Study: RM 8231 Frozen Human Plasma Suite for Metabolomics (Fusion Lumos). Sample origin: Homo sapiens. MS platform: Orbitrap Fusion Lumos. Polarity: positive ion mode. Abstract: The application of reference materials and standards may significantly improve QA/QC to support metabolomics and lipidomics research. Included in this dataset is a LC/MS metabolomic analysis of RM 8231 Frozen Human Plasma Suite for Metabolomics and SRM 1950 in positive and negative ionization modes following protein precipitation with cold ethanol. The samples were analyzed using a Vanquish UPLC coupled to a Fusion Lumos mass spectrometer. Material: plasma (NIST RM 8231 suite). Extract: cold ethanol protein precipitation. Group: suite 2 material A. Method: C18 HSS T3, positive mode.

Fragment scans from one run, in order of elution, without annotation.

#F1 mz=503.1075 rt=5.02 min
"299.060","100" "167.055","68" "149.044","35" "73.046","33" "91.057","32" "344.975","31" "239.094","16" "415.035","14" "359.026","11" "281.050","10"

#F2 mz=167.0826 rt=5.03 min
"121.083","100" "104.057","22" "120.080","16" "103.053","4" "94.072","4"

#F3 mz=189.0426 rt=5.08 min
"84.959","100" "56.964","48" "102.969","13" "161.047","7" "105.069","4" "133.100","4" "179.057","3"

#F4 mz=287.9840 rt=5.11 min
"226.037","100" "287.983","67" "208.027","40" "116.001","7" "97.991","6" "244.048","6" "224.022","6" "134.012","5" "269.974","5" "190.017","3"

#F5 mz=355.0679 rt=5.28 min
"91.057","100" "286.009","69" "73.046","63" "285.008","25" "92.056","13" "74.050","9" "269.978","8" "72.080","8" "74.046","7" "106.052","6"

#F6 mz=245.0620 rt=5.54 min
"245.062","100" "84.959","16" "55.054","11" "105.069","9" "119.085","9" "93.069","9" "133.100","9" "161.131","7" "69.070","7" "147.116","7"

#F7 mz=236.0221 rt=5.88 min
"84.959","100" "223.062","29" "135.063","25" "73.047","18" "134.059","16" "209.030","15" "91.057","15" "227.041","15" "102.970","14" "85.963","13"

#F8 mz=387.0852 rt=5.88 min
"236.022","100" "84.959","81" "254.032","71" "134.059","39" "208.027","23" "226.037","19" "285.009","14" "91.057","13" "218.011","13" "73.046","11"

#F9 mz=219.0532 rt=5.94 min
"56.964","100" "133.016","40" "151.027","19" "191.058","18" "115.006","17" "112.990","12" "131.001","12" "209.069","5" "203.142","5" "189.042","5"

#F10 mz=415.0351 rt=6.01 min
"344.975","100" "91.056","85" "73.046","72" "415.035","26" "313.204","17" "326.966","9" "331.215","7" "345.023","4" "218.969","4"

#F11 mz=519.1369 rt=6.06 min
"299.060","100" "167.054","46" "344.975","26" "91.056","24" "149.044","22" "73.046","21" "281.050","11" "415.035","10" "359.026","10" "239.094","9"

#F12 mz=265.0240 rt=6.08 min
"256.042","100" "84.959","71" "56.964","32" "256.996","28" "254.008","25" "238.032","22" "238.985","17" "255.038","16" "55.934","12" "85.962","10"

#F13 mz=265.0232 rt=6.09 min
"257.072","100" "239.061","20" "57.069","6" "84.959","5" "81.069","5" "257.045","4" "95.085","3" "255.039","3" "56.964","3"

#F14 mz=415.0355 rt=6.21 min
"344.975","100" "91.056","93" "73.046","69" "415.034","22" "313.203","16" "331.214","12" "326.966","7" "295.194","4" "61.010","3"

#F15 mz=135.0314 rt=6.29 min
"84.959","100" "56.964","40" "102.969","13" "70.980","6" "88.990","4" "107.000","4" "79.054","4"

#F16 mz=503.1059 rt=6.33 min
"299.060","100" "167.055","63" "149.044","32" "91.057","30" "344.975","29" "73.046","29" "239.094","16" "415.034","13" "359.026","11" "281.050","11"

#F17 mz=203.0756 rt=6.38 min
"84.959","100" "56.964","68" "117.039","30" "135.049","25" "115.023","13" "102.969","13" "133.034","12" "203.076","12" "147.032","11" "175.080","11"

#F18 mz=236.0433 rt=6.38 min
"56.964","100" "133.016","36" "191.058","34" "189.042","32" "84.959","32" "131.001","28" "112.990","27" "151.027","18" "115.006","15" "149.011","14"

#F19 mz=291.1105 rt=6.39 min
"191.058","100" "56.964","45" "209.069","31" "133.016","30" "189.042","25" "112.990","16" "131.000","13" "151.027","11" "115.006","10" "171.033","10"

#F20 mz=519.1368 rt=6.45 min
"299.060","100" "167.054","42" "149.044","22" "227.993","21" "91.056","21" "344.975","21" "73.046","20" "359.028","13" "281.051","12" "246.004","10"

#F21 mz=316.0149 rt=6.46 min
"224.022","100" "287.984","61" "206.011","43" "180.032","42" "178.016","41" "196.027","24" "198.043","23" "242.033","22" "305.995","21" "208.027","18"

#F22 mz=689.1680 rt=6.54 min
"503.089","100" "374.032","68" "392.043","52" "689.167","49" "317.011","26" "335.021","19" "244.975","16" "262.985","13" "390.027","13" "372.017","10"

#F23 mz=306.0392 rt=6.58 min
"261.053","100" "217.064","44" "101.949","35" "279.064","34" "132.080","30" "192.032","23" "174.021","23" "235.074","22" "56.964","17" "215.048","16"

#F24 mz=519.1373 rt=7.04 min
"299.060","100" "167.054","47" "344.974","23" "149.044","22" "73.046","21" "91.057","20" "281.049","11" "239.093","9" "415.034","9" "359.026","9"

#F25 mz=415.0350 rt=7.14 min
"344.975","100" "91.056","88" "73.046","65" "415.035","23" "313.204","16" "331.213","9" "326.965","6" "295.193","4" "345.024","4" "61.010","3"

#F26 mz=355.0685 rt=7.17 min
"91.057","100" "286.009","77" "73.046","68" "285.008","26" "92.056","14" "74.046","12" "269.977","10" "268.977","7" "74.050","7" "72.080","7"

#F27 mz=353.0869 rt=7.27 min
"251.092","100" "269.102","96" "339.071","28" "239.092","22" "339.220","12" "227.019","9" "183.029","8" "321.206","6" "233.082","5" "295.082","5"

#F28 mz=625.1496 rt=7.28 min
"175.033","100" "473.107","55" "403.138","12" "339.072","3"

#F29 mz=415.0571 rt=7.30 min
"344.975","100" "91.056","89" "73.046","68" "313.062","17" "313.203","14" "335.100","9" "326.966","7" "331.072","7" "288.989","7" "331.215","6"

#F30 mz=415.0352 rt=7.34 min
"344.975","100" "91.056","96" "73.046","68" "415.035","19" "313.203","13" "331.214","8" "326.965","8" "335.099","7" "295.191","3"
